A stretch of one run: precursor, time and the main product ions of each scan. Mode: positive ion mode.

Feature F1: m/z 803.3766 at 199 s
686.298 100
415.251 100
668.285 94
803.384 61
687.298 60
472.271 57
424.209 38
650.271 37
555.195 36
669.296 35
556.203 33
640.282 33
389.126 31
442.227 31
454.256 29
413.181 28
231.157 27
488.231 25

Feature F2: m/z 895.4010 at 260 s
895.399 100
573.216 21
501.171 19
572.223 19
645.266 15
644.257 14
643.253 14
129.086 14
217.107 14
229.142 13
502.185 11
738.366 11
757.347 11
385.220 11
388.090 10
508.311 10
285.155 9
464.212 9

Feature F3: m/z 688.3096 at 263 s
159.078 100
318.177 53
240.090 46
318.122 35
558.222 34
529.215 32
290.124 30
110.054 27
120.065 27
104.033 26
136.060 24
371.135 24
343.146 24
557.208 23
187.131 22
160.082 21
271.158 20
373.128 19

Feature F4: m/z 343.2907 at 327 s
240.224 100
110.088 16
109.085 15
163.066 15
105.014 13
124.975 13
123.029 12
96.071 12
124.105 11
192.130 10
93.049 10
63.096 10
98.969 9
200.128 8
241.231 8
191.125 7
97.091 7
111.054 7

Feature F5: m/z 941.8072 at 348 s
169.125 100
257.113 78
140.050 65
182.071 65
229.119 63
185.798 59
427.216 58
472.261 55
830.016 55
232.114 54
675.700 54
84.059 53
714.368 53
760.441 53
104.038 52
136.061 52
273.102 52
477.815 52

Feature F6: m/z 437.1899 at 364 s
437.188 100
262.913 9
303.114 9
316.982 9
296.074 9
266.036 8
337.068 8
162.039 8
267.172 7
135.101 7
120.072 7
254.060 7
318.016 7
435.262 7
435.200 6
108.043 6
266.127 6
157.050 6

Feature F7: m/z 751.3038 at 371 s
437.189 100
249.147 56
173.081 23
419.218 22
277.147 20
490.282 20
438.190 18
86.076 17
484.271 16
361.262 16
660.844 16
104.091 15
116.077 14
251.137 14
308.115 14
368.274 14
405.204 14
511.285 14

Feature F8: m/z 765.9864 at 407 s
518.318 100
519.325 24
104.089 18
459.243 10
520.315 9
460.239 8
518.385 7
519.386 5
355.279 5
219.138 5
159.074 5
391.229 5
475.254 5
568.257 5
497.330 4
264.149 4
315.995 4
517.357 4

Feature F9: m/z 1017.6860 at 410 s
496.339 100
104.087 65
544.339 62
497.345 52
518.314 52
522.354 46
1017.673 41
184.063 29
568.329 25
519.319 24
523.355 24
440.312 23
459.234 22
625.462 21
478.328 20
498.355 19
242.103 17
520.326 16

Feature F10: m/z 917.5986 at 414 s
482.355 100
480.303 93
482.259 57
104.091 43
544.333 40
438.297 36
481.313 26
462.294 25
483.360 25
463.289 23
485.340 22
339.284 21
485.257 20
589.526 18
175.061 17
502.290 17
340.281 16
656.299 15

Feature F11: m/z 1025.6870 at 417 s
544.335 100
545.341 26
104.089 21
504.339 18
1025.681 14
485.257 7
502.324 7
105.090 7
1023.675 7
522.356 6
445.267 5
404.776 4
656.344 4
326.104 4
544.445 4

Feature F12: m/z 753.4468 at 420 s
184.062 100
186.067 22
544.330 19
675.474 19
185.062 18
613.554 15
545.363 14
709.446 13
129.088 13
107.080 12
175.021 12
431.046 12
120.072 12
562.255 12
146.086 11
392.289 11
648.145 11
121.085 11

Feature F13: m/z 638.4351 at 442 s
184.062 100
185.066 23
526.284 23
638.437 17
185.093 13
124.985 11
159.054 10
265.274 10
306.132 9
126.988 9
447.212 9
275.945 8
133.086 8
176.051 8
132.090 8
193.084 8
284.142 8
430.975 8

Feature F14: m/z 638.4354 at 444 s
184.063 100
185.062 21
526.282 15
184.094 13
86.080 12
443.261 12
153.988 11
443.102 11
168.067 11
176.051 11
352.288 11
253.006 11
555.267 10
132.083 10
477.337 10
465.223 10
91.999 10
201.077 9

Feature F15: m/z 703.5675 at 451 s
184.061 100
339.284 22
185.067 21
337.265 16
337.098 8
546.351 8
228.125 7
111.100 7
326.273 6
364.257 6
211.198 6
387.018 6
334.152 6
339.346 6
124.982 6
132.956 6
331.222 6
134.983 5

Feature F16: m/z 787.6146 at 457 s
184.061 100
510.292 15
207.979 13
87.022 12
97.081 12
605.538 12
663.095 12
186.070 12
462.886 12
232.060 11
345.238 11
185.065 11
260.941 10
236.032 10
173.120 10
478.198 9
175.019 9
731.499 9

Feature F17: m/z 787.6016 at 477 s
184.062 100
606.546 15
605.546 12
787.598 11
185.064 10
336.988 7
527.833 7
90.963 7
184.035 6
86.077 6
785.622 6
149.040 6
270.968 6
603.526 6
198.215 6
126.006 6
265.246 6
410.198 6

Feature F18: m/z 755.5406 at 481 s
184.062 100
401.261 90
377.259 53
402.266 35
361.274 15
190.014 12
192.033 12
121.087 11
577.416 11
164.978 11
206.885 10
93.051 10
307.222 10
127.080 10
398.263 10
429.434 10
600.510 10
612.541 10

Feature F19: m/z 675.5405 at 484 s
184.061 100
185.067 15
147.853 11
361.289 10
299.143 9
80.086 8
124.986 8
167.073 8
319.159 8
221.132 8
319.228 8
347.250 8
120.971 8
117.046 8
555.324 8
358.859 7
176.057 7
261.918 7

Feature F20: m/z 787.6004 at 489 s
184.063 100
605.549 33
730.478 11
601.516 9
725.556 8
352.280 8
542.481 8
666.477 8
606.550 8
86.079 8
185.069 8
604.535 7
270.213 7
317.237 7
728.454 7
787.599 7
184.094 7
302.934 7

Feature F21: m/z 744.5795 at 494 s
184.063 100
603.538 19
542.487 15
104.092 12
95.029 11
149.978 10
666.452 10
138.100 10
275.150 9
185.061 9
378.674 9
174.073 9
310.268 9
456.055 9
95.070 9
142.993 9
146.974 9
550.794 8

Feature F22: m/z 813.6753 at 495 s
184.061 100
207.986 20
756.540 17
628.533 14
727.569 14
726.554 12
629.568 12
265.320 11
549.419 11
79.094 10
403.282 10
185.059 10
146.970 10
339.286 10
354.287 10
811.604 10
631.557 9
697.379 9

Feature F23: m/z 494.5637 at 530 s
494.561 100
308.104 13
150.041 13
338.980 12
184.061 12
140.056 12
104.994 11
160.112 10
251.027 10
252.857 10
219.167 10
231.007 10
134.991 9
123.027 9
213.074 9
147.104 9
492.532 9
212.138 9

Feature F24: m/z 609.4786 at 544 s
327.220 100
328.228 28
327.257 20
553.353 14
247.068 11
277.211 11
359.172 11
533.626 11
230.923 10
233.218 10
290.118 10
102.044 9
195.106 9
123.029 9
376.249 9
110.040 9
283.238 9
359.217 9

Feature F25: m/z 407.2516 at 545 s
407.253 100
196.102 51
91.038 24
197.102 21
119.068 19
50.985 14
227.084 12
183.114 11
165.055 11
337.094 11
96.991 10
184.062 10
169.030 10
177.153 10
255.234 10
211.123 10
212.079 9
163.096 9

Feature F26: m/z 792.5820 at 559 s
184.061 100
605.550 27
339.286 21
733.526 16
606.554 15
792.578 14
353.285 13
651.519 13
735.513 13
508.364 12
790.566 11
133.068 9
577.126 9
185.065 9
601.513 9
303.994 8
604.538 8
151.920 8

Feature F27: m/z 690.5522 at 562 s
184.062 100
550.517 18
131.023 17
134.985 16
666.283 16
614.484 15
333.886 14
184.102 14
246.987 13
169.063 13
177.079 13
270.972 13
316.954 13
381.294 12
95.103 12
157.856 12
313.259 12
366.793 12

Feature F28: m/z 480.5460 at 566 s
480.549 100
337.098 32
105.086 16
85.085 15
125.059 12
229.267 12
395.222 11
90.957 10
165.103 10
185.115 10
107.035 10
256.293 10
372.146 10
213.992 10
177.050 10
206.880 10
215.031 10
242.270 10

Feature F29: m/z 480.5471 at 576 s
480.544 100
210.032 12
353.230 11
256.298 11
275.114 10
309.191 10
80.989 9
127.001 8
140.096 8
326.130 8
152.954 8
181.073 8
184.877 8
428.109 7
134.005 7
145.129 7
380.348 7
407.389 7

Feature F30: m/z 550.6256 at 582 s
550.625 100
176.054 19
299.344 17
447.213 14
147.008 14
176.131 13
160.024 13
327.250 13
548.636 12
282.319 12
296.940 11
216.913 11
255.307 11
307.100 10
508.310 10
377.395 10
162.982 9
168.026 9

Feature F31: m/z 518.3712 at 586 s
417.255 100
361.191 81
184.876 66
185.876 60
337.090 59
285.216 56
346.658 55
149.050 50
305.129 49
249.056 46
147.107 45
409.297 45
148.909 45
441.677 45
46.970 44
242.976 44
139.060 43
301.134 43

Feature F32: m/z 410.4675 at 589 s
410.465 100
85.091 12
133.980 10
99.028 10
127.084 10
196.110 9
186.207 9
63.054 9
184.057 9
154.148 9
353.188 9
242.273 8
332.159 7
134.985 7
158.994 7
175.101 7
301.210 7
214.236 7

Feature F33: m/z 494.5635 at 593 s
494.560 100
253.051 11
269.296 10
103.994 8
107.944 8
184.878 8
287.177 8
133.073 7
304.334 7
183.992 7
492.369 7
176.057 7
322.043 7
181.083 6
250.140 6
308.102 6
363.173 6
356.931 6

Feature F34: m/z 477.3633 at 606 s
88.062 100
256.291 77
171.029 68
134.983 61
67.032 60
304.931 60
189.228 59
462.484 59
83.038 57
102.075 57
232.909 57
372.330 56
184.967 55
204.133 55
256.257 54
243.082 53
475.364 50
173.005 48

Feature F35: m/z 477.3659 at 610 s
256.251 100
228.219 82
256.280 52
297.280 51
383.331 47
382.448 45
241.068 43
145.086 41
226.872 41
107.952 40
257.252 40
88.055 39
285.965 39
378.907 39
312.320 39
102.075 37
243.842 37
475.490 37

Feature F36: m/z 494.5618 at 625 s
494.561 100
309.105 19
179.067 16
168.937 14
243.255 14
424.043 14
205.035 13
90.959 12
214.979 12
244.836 12
235.041 12
314.126 12
265.023 11
252.871 10
273.133 10
184.889 10
212.074 10
396.244 9

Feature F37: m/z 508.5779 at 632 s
508.576 100
270.305 15
184.879 9
284.810 9
134.010 6
107.950 6
476.296 6
121.977 6
258.271 5
134.990 5
142.920 5
180.888 5
419.222 5
279.125 5
239.096 5
123.025 5
240.263 5
324.373 5

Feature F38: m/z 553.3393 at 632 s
550.624 100
497.276 50
551.631 45
254.273 29
551.490 21
282.304 20
216.912 18
550.719 16
284.290 16
140.058 14
305.313 14
142.972 13
301.901 13
409.349 13
158.953 12
293.889 12
313.995 12
498.288 12

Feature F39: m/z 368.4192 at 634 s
368.420 100
324.311 23
168.134 16
366.320 16
268.259 16
228.119 14
146.895 14
265.259 14
255.116 13
197.110 12
313.097 12
184.880 11
162.984 11
214.120 10
200.165 10
330.740 10
312.141 9
241.148 9

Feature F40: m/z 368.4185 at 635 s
368.421 100
134.990 26
324.323 18
195.976 17
176.057 16
211.120 14
293.140 13
307.017 13
284.283 13
133.086 12
230.135 12
168.023 12
196.107 12
230.968 12
189.109 12
186.088 11
322.078 11
213.106 11

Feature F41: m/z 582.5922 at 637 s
282.273 100
299.300 54
176.055 39
537.534 38
283.275 36
300.301 36
281.289 25
80.930 19
198.120 18
215.993 17
234.025 16
272.969 16
284.807 16
152.105 15
176.889 15
285.143 15
97.027 15
398.916 15

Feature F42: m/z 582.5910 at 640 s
282.271 100
281.282 39
299.299 33
283.274 25
300.306 20
255.244 17
327.010 12
184.883 12
209.060 11
107.952 11
283.317 11
181.174 11
161.122 10
221.035 10
414.182 10
452.488 10
305.139 10
187.063 9

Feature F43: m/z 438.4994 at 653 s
438.498 100
242.272 11
134.006 6
170.927 6
310.297 6
432.526 5
401.699 5
147.001 5
213.237 5
176.060 5
225.046 5
215.245 5
271.299 5
184.983 5
219.795 5
329.185 5
228.083 5
155.869 5

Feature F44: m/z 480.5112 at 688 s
480.510 100
218.908 36
283.165 23
226.939 21
216.915 20
461.130 14
337.093 14
190.010 13
364.948 13
222.817 13
256.286 12
253.111 12
256.255 12
232.230 12
464.513 12
278.056 12
354.052 11
219.044 11

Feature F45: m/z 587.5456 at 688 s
587.544 100
185.882 26
134.987 24
216.911 20
337.105 17
226.942 17
200.950 16
365.701 15
148.001 15
199.100 15
90.958 14
136.101 14
167.035 14
166.086 14
259.050 14
314.009 14
324.985 14
322.921 14

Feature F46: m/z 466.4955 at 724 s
466.494 100
134.987 21
464.514 20
163.041 15
97.083 15
384.765 14
243.277 14
445.354 13
108.076 13
224.081 13
251.992 13
90.957 13
184.967 13
229.217 13
144.094 11
256.255 11
242.292 11
226.949 11

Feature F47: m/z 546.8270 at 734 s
216.913 100
344.858 91
226.938 60
218.915 54
415.218 50
346.869 49
454.872 48
233.012 44
295.886 43
168.031 42
352.889 42
311.137 41
204.975 41
169.084 40
285.031 40
436.973 38
254.044 38
356.239 38

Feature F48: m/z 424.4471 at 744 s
424.446 100
90.960 29
200.187 23
172.155 21
162.037 20
98.053 18
256.247 18
181.983 17
158.158 16
365.282 16
124.074 15
184.872 15
128.131 14
162.982 14
102.071 13
195.962 13
160.016 13
218.909 13

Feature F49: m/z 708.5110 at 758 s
607.391 100
663.452 60
664.463 57
551.325 55
608.394 35
552.326 29
495.267 28
609.389 25
216.912 17
439.203 10
178.963 10
250.911 10
705.429 9
226.939 9
241.009 9
223.049 9
137.121 9
687.437 9

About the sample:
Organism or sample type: Homo sapiens
Mass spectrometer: maXis
Material: sputum
Method: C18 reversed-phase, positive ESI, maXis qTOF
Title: Cross Sectional CF Sputum Samples
Keywords: cystic fibrosis, sputum
